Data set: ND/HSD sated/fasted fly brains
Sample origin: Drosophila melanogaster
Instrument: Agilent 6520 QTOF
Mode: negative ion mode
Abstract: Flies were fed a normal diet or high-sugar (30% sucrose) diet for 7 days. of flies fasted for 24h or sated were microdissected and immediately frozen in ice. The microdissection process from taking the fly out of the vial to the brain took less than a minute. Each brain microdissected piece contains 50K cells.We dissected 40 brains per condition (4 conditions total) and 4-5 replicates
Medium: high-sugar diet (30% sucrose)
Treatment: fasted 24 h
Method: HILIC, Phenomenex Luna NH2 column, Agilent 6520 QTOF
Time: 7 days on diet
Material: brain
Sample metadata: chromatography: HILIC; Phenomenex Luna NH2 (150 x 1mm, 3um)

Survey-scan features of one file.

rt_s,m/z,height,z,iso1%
2073,235.181,8.2e2,-,-
2073,517.850,6.6e2,-,-
2076,194.939,1.5e3,-,-
2076,417.074,1.1e3,-,-
2077,435.085,1.8e3,1,25
2077,209.071,7.6e2,-,-
2078,294.885,8.7e2,-,-
2079,358.879,1.0e3,-,-
2079,214.911,8.9e2,-,-
2079,293.889,8.0e2,-,-
2079,212.912,6.5e2,-,-
2080,288.909,1.6e3,-,-
2081,370.868,1.1e3,-,-
2082,285.100,1.8e3,-,-
2082,352.854,1.4e3,-,-
2082,247.047,1.3e3,-,-
2082,171.137,1.1e3,-,-
2082,314.899,9.1e2,-,-
2082,413.872,8.1e2,-,-
2084,257.922,9.9e2,-,-
2084,536.805,7.3e2,-,-
2085,517.853,7.4e2,-,-
2086,260.921,6.5e2,-,-
2088,285.097,1.7e3,-,-
2089,253.022,8.1e2,-,-
2092,352.857,1.2e3,-,-
2092,233.926,1.2e3,-,-
2093,380.904,1.0e3,-,-
2093,287.913,8.0e2,-,-
2094,356.991,1.1e3,-,-
2096,247.049,1.3e3,-,-
2096,150.937,1.0e3,-,-
2096,293.890,8.3e2,-,-
2097,288.909,1.7e3,-,-
2097,312.906,1.5e3,-,-
2097,186.973,1.3e3,-,-
2097,257.926,1.1e3,-,-
2097,177.040,1.1e3,-,-
2097,176.928,9.1e2,-,-
2097,209.933,7.3e2,-,-
2097,152.930,7.3e2,-,-
2097,439.876,6.5e2,-,-
2097,173.077,6.4e2,-,-
2097,364.890,6.4e2,-,-
2098,205.158,8.0e2,-,-
2098,212.911,6.8e2,-,-
2098,723.976,6.7e2,-,-
2098,212.076,6.5e2,-,-
2099,194.938,1.8e3,-,-
2099,233.924,1.8e3,-,-
2099,235.181,1.1e3,-,-
2099,356.995,1.0e3,-,-
2099,114.926,8.3e2,-,-
2099,723.483,7.9e2,-,-
2099,141.019,7.8e2,-,-
2099,98.951,7.8e2,-,-
2099,112.985,6.7e2,-,-
2100,318.887,1.0e3,-,-
2101,358.877,9.9e2,-,-
2101,138.938,7.6e2,-,-
2102,134.973,7.8e2,-,-
2102,724.495,7.6e2,-,-
2102,314.907,7.0e2,-,-
2103,214.913,9.5e2,-,-
2103,135.971,7.2e2,-,-
2104,270.883,1.5e3,-,-
2104,259.922,8.0e2,-,-
2107,199.169,8.8e2,-,-
2107,227.202,7.2e2,-,-
2108,234.923,1.5e3,-,-
2109,294.890,6.8e2,-,-
2110,233.045,1.1e3,-,-
2110,958.973,9.9e2,-,-
2110,272.880,6.8e2,-,-
2112,168.963,6.8e2,-,-
2113,285.100,1.8e3,-,-
2113,440.870,1.2e3,-,-
2113,209.068,6.9e2,-,-
2113,152.933,6.6e2,-,-
2114,969.002,8.7e2,-,-
2114,141.016,7.2e2,-,-
2114,254.905,7.2e2,-,-
2114,330.917,6.4e2,-,-
2115,534.808,1.4e3,-,-
2115,285.047,1.3e3,-,-
2120,518.847,1.1e3,-,-
2120,723.983,7.5e2,-,-
2121,205.160,7.0e2,-,-
2122,274.879,7.6e2,-,-
2124,176.930,7.5e2,-,-
2125,249.023,7.2e2,-,-
2128,358.880,7.7e2,-,-
2128,212.074,7.4e2,-,-
2128,457.831,6.3e2,-,-
2132,723.480,7.9e2,-,-
2133,156.947,1.0e3,-,-
2134,199.172,6.5e2,-,-
2136,318.887,8.0e2,-,-
2137,294.887,1.1e3,-,-
2138,285.046,9.1e2,-,-
2138,152.933,7.2e2,-,-
2139,235.183,7.2e2,-,-
2140,274.878,8.3e2,-,-
2144,535.804,6.8e2,-,-
2146,457.832,6.5e2,-,-
2147,380.905,6.4e2,-,-
2148,370.866,7.4e2,-,-
2150,358.878,6.6e2,-,-
2151,247.046,1.1e3,-,-
2151,287.909,7.8e2,-,-
2152,253.020,9.3e2,-,-
2152,417.072,9.2e2,-,-
2152,1031.980,7.3e2,-,-
2152,235.180,6.7e2,-,-
2153,285.047,1.3e3,-,-
2153,352.857,1.0e3,-,-
2153,380.899,7.6e2,-,-
2154,412.826,1.0e3,-,-
2154,691.970,9.0e2,-,-
2155,210.927,2.0e3,-,-
2155,435.083,1.6e3,-,-
2156,186.973,8.8e2,-,-
2156,710.975,7.1e2,-,-
2157,214.912,9.1e2,-,-
2157,234.920,9.0e2,-,-
2158,259.922,7.4e2,-,-
2160,691.977,1.2e3,-,-
2160,247.053,9.7e2,-,-
2160,293.888,7.2e2,-,-
2162,330.919,7.8e2,-,-
2163,257.926,9.5e2,-,-
2163,723.475,6.8e2,-,-
2164,285.100,1.5e3,-,-
2164,156.947,1.2e3,-,-
2164,318.887,8.5e2,-,-
2164,150.933,7.0e2,-,-
2164,448.989,6.5e2,-,-
2164,380.906,6.4e2,-,-
2165,193.052,1.1e3,-,-
2165,235.183,8.3e2,-,-
2166,312.905,1.2e3,-,-
2166,177.041,9.7e2,-,-
2166,275.107,7.2e2,-,-
2167,115.078,9.4e2,-,-
2167,186.974,8.7e2,-,-
2167,710.469,6.6e2,-,-
2167,314.906,6.5e2,-,-
2169,288.910,1.6e3,-,-
2170,370.868,7.2e2,-,-
2171,534.810,1.1e3,-,-
2172,1042.041,7.5e2,-,-
2173,212.916,7.1e2,-,-
2175,412.823,8.6e2,-,-
2175,253.021,7.5e2,-,-
2175,212.074,7.2e2,-,-
2177,193.055,1.1e3,-,-
2177,374.851,7.7e2,-,-
2177,176.932,7.2e2,-,-
2178,199.170,8.0e2,-,-
2178,380.903,6.8e2,-,-
2179,293.893,7.4e2,-,-
2180,257.923,9.8e2,-,-
2180,177.042,9.3e2,-,-
2180,227.202,7.7e2,-,-
2180,209.067,7.4e2,-,-
2181,259.921,8.0e2,-,-
2185,691.982,7.3e2,-,-
2188,247.050,9.9e2,-,-
2189,1042.047,6.9e2,-,-
2198,274.877,8.1e2,-,-
2201,259.918,6.8e2,-,-
2202,156.944,1.1e3,-,-
2202,534.806,1.0e3,-,-
2203,285.098,1.3e3,-,-
2203,234.922,1.1e3,-,-
2204,285.102,1.7e3,-,-
2205,412.827,7.3e2,-,-
2208,193.053,8.1e2,-,-
2208,227.202,6.5e2,-,-
2209,356.996,7.9e2,-,-
2211,314.896,6.5e2,-,-
2214,318.888,6.5e2,-,-
